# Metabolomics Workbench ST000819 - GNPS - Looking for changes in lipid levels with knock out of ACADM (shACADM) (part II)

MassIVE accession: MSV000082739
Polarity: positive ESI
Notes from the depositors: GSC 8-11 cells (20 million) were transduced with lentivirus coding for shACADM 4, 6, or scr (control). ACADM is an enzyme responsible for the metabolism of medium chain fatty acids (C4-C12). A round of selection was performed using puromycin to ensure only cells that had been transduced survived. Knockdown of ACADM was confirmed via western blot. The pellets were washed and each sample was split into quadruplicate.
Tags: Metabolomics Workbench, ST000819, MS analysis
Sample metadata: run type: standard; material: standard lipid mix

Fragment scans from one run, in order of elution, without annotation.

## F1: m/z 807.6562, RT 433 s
mz,height
579.5298,100
720.5468,71
807.6503,71

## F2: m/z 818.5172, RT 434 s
mz,height
445.1994,4
715.4520,16
758.4948,100
818.5143,43

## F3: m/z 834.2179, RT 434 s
mz,height
223.0620,5
266.9977,4
281.0495,10
297.0811,4
341.0159,11
355.0682,33
371.0991,45
429.0862,20
445.1170,29
447.0984,3
503.1041,2
519.1349,3
834.2119,100

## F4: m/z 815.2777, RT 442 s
mz,height
59.0645,8
88.1083,1
297.0752,1
429.0900,1
537.4028,2
545.1505,3
753.0565,2
753.3005,1
753.5931,1
755.0719,3
764.5334,2
779.4191,1
797.1379,2
798.2161,5
815.2751,100

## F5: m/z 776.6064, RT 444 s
mz,height
184.0728,13
445.2023,4
446.2028,5
609.2666,2
715.4575,4
716.4578,46
776.6114,100

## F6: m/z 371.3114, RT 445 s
mz,height
59.0638,100
71.0892,3
83.0506,4
88.1139,26
89.1132,11
111.0437,30
115.0790,4
129.0517,21
129.0620,6
147.0650,5
241.1837,6
249.1837,6
353.2846,11
354.2270,4
354.3510,41

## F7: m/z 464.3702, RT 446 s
mz,height
59.0662,4
74.0987,82
88.1134,4
207.0312,3
431.0901,3
447.0984,3
447.1188,8
464.3714,100

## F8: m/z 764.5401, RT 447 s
mz,height
184.0719,3
579.5308,100
764.5335,70

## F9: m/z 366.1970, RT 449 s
mz,height
88.1129,36
201.0447,5
279.0909,100
306.1477,4
331.2407,3
349.2818,5
349.2923,3
366.1996,28

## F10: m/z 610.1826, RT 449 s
mz,height
147.0648,2
221.0830,11
266.9982,10
281.0500,11
326.9646,2
355.0683,54
371.0988,2
400.9834,6
415.0298,6
489.0527,2
577.1257,2
610.1799,100

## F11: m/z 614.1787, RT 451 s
mz,height
100.1102,1
149.0655,1
221.0874,2
222.0871,1
223.0812,3
225.0718,1
252.9753,1
266.9984,3
267.9901,1
268.9933,2
281.0107,2
281.0499,2
282.0507,2
283.0488,3
285.0437,1
295.0220,1
355.0691,2
356.0722,5
357.0671,15
358.0703,8
359.0666,11
402.9830,1
404.9795,3
417.0310,1
419.0233,1
493.0344,1
528.9031,1
553.8729,1
554.1533,3
563.3448,2
579.3742,3
581.1226,1
597.1353,1
597.3633,1
597.4641,2
614.1783,100

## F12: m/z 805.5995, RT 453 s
mz,height
143.1161,5
143.1539,100
743.4498,21
745.4531,5
745.4685,4
751.4728,4
805.5922,48

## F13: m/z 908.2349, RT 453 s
mz,height
223.0580,1
266.9860,1
267.0021,1
281.0540,5
297.0866,2
341.0074,1
341.0153,3
342.0051,3
355.0547,11
355.0712,12
371.0984,20
371.1206,2
429.0870,14
445.0955,5
445.1212,10
503.1194,3
519.1429,4
722.4601,3
848.4374,3
877.1539,1
908.2324,100

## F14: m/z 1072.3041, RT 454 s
mz,height
221.0835,4
223.0632,3
266.9986,4
281.0506,13
295.1023,2
297.0815,4
341.0167,11
355.0687,34
371.1000,39
415.0364,3
429.0869,29
445.1185,34
503.1062,18
519.1365,8
577.1235,6
593.1564,2
667.1691,2
799.1783,2
815.2133,2
1021.2358,3
1037.2649,36
1068.8563,2
1072.2988,100

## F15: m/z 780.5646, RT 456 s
mz,height
118.1222,27
579.5350,3
580.5467,1
581.5282,1
744.4567,20
745.6091,1
745.6328,2
780.5630,100

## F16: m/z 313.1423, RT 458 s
mz,height
59.0641,4
91.0554,83
149.0226,100
183.0967,4
205.0853,30
239.0692,6
278.2137,3
295.2226,4
296.2288,19
313.1437,48

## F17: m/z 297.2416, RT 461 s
mz,height
57.0733,7
58.0700,4
59.0616,20
69.0680,3
71.0864,5
79.0575,3
93.0703,4
95.0909,4
102.0970,8
107.0913,8
114.1003,4
121.1021,14
123.1184,4
135.0816,4
149.0230,23
150.0266,23
168.1128,11
183.1379,5
184.0224,8
210.1625,22
214.1572,17
255.2149,9
261.2082,6
261.2255,31
278.8947,16
279.2350,100
280.1604,16
280.1946,24
280.2327,24
281.0408,5
281.0550,36

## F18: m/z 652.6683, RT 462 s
mz,height
88.1133,15
565.5617,11
565.5844,2
635.3668,1
652.6658,100

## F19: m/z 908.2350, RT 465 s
mz,height
223.0623,2
266.9986,2
281.0503,7
297.0819,3
341.0161,7
355.0695,22
371.1001,28
415.0376,1
429.0865,13
445.1191,21
503.1036,2
519.1372,4
521.1177,2
908.2340,100

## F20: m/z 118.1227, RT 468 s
mz,height
58.0689,14
72.0829,18
74.0618,5
86.0979,98
100.1127,7
101.1217,11
118.1241,100

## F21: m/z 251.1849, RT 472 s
mz,height
59.0527,6
102.1275,4
121.0301,13
121.1008,4
133.1405,4
134.1423,3
139.0401,3
149.0230,100
149.0614,9
167.1354,5
175.1350,4
177.0550,21
191.1404,4
191.1788,4
205.0856,6
205.1229,9
209.1816,5
215.1473,4
233.1162,12
233.1920,6
251.1886,85

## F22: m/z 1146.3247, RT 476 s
mz,height
221.0834,2
223.0626,1
266.9979,3
281.0499,8
295.1021,1
297.0815,2
341.0170,7
355.0682,23
369.1189,1
371.0996,26
415.0361,2
429.0872,23
445.1185,21
503.1061,10
519.1370,5
577.1232,3
593.1536,1
651.1434,2
741.1904,1
873.1931,1
889.2285,2
1095.2521,3
1111.2845,28
1142.6439,1
1146.3176,100

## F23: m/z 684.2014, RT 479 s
mz,height
147.0654,4
207.0318,7
221.0837,14
266.9985,6
281.0507,9
295.1025,4
341.0167,37
355.0693,32
400.9841,6
429.0868,64
475.0028,2
489.0544,3
684.1976,100

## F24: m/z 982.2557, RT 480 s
mz,height
207.0344,1
223.0570,1
266.9967,4
281.0531,3
341.0103,2
341.0228,1
355.0682,14
371.1031,18
415.0306,1
429.0880,11
445.1184,13
503.0976,2
503.1149,1
505.0655,1
519.1464,3
563.0646,1
749.8226,1
803.1629,1
922.0146,1
982.2520,100

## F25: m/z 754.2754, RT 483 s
mz,height
88.0847,1
88.1131,32
89.1226,1
133.9845,1
455.3824,3
481.3873,2
549.2232,3
577.5016,1
579.5337,10
673.2455,1
692.2320,1
692.5177,3
693.9914,1
694.1433,7
719.6090,3
736.5348,1
737.6058,4
754.2764,100

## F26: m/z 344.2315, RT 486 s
mz,height
88.1143,4
98.9851,10
152.0611,3
153.0690,3
174.9918,6
215.0234,5
250.9990,6
251.0451,3
309.2042,3
327.0075,20
327.0777,100
327.2033,19
344.2270,22

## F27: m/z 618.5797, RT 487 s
mz,height
88.0768,30
88.1129,100
102.1307,3
574.8916,4

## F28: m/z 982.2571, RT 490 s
mz,height
223.0625,1
266.9973,2
281.0495,5
297.0804,2
341.0160,5
355.0681,17
371.0997,23
415.0359,1
429.0858,10
445.1176,15
503.1052,2
519.1368,3
521.1145,1
982.2493,100

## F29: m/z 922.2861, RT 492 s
mz,height
223.0619,1
266.9980,1
281.0495,4
297.0817,1
341.0153,6
355.0690,17
371.1006,24
415.0343,1
429.0871,10
445.1180,15
503.1035,2
519.1356,3
886.3981,1
922.2860,100

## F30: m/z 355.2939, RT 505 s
mz,height
57.0697,1
59.0633,32
88.1132,9
89.1158,2
101.1026,1
102.0920,1
102.1294,3
103.0753,2
166.0747,2
175.1307,3
190.9090,3
199.0762,4
234.9010,3
234.9177,2
242.1032,1
243.0550,1
254.1499,1
254.1710,1
255.1342,1
274.2643,2
292.2821,2
294.9253,4
295.0346,1
295.1927,5
295.2252,2
313.2499,2
320.2687,1
337.2322,1
337.2762,2
337.2918,1
338.1772,7
338.2289,2
338.2726,4
338.3407,7
355.2902,100

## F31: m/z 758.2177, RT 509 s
mz,height
147.0648,5
207.0310,4
221.0833,10
266.9982,2
281.0498,36
295.1013,3
326.9644,4
341.0168,19
355.0689,16
369.1208,2
400.9831,1
415.0356,15
429.0872,26
475.0015,1
503.1055,36
741.1933,2
755.7914,1
758.2162,100

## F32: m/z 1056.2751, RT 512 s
mz,height
223.0620,1
266.9977,1
281.0500,3
297.0806,1
341.0165,4
355.0685,13
371.1000,18
429.0865,8
445.1183,13
503.1052,2
519.1359,3
593.1552,1
1056.2700,100

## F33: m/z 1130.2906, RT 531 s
mz,height
266.9976,1
281.0497,2
297.0812,1
341.0162,3
355.0687,10
371.0999,16
429.0870,7
445.1186,11
503.1046,2
519.1370,2
1130.2896,100

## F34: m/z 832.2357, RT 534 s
mz,height
147.0649,2
207.0314,2
221.0836,8
266.9981,2
281.0504,14
295.1024,2
341.0172,5
355.0686,36
400.9822,2
415.0352,5
429.0873,9
489.0546,1
503.1055,9
577.1230,4
815.2057,3
832.2341,100

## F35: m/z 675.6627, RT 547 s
mz,height
360.3511,76
640.6257,100
658.6370,6
675.6631,29

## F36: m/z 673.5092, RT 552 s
mz,height
358.3401,14
638.6152,100

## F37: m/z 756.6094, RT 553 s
mz,height
337.2407,17
397.2917,2
416.3082,1
636.5341,1
696.5830,34
756.6052,100

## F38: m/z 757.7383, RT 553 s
mz,height
83.0867,1
100.1129,24
337.2415,11
338.2473,9
696.5836,2
697.5881,35
757.7398,100

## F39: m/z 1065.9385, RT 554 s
mz,height
149.0216,10
167.0346,3
279.1600,6
360.3525,4
391.2820,100
640.6282,75
658.6351,6
675.6647,26
1065.9336,28

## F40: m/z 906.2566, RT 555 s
mz,height
147.0654,1
207.0319,2
221.0840,7
266.9992,1
281.0508,8
295.1027,3
341.0177,9
355.0696,22
369.1216,1
400.9832,1
415.0365,2
429.0880,32
489.0551,1
503.1070,4
577.1251,1
651.1452,1
889.2301,3
906.2546,100
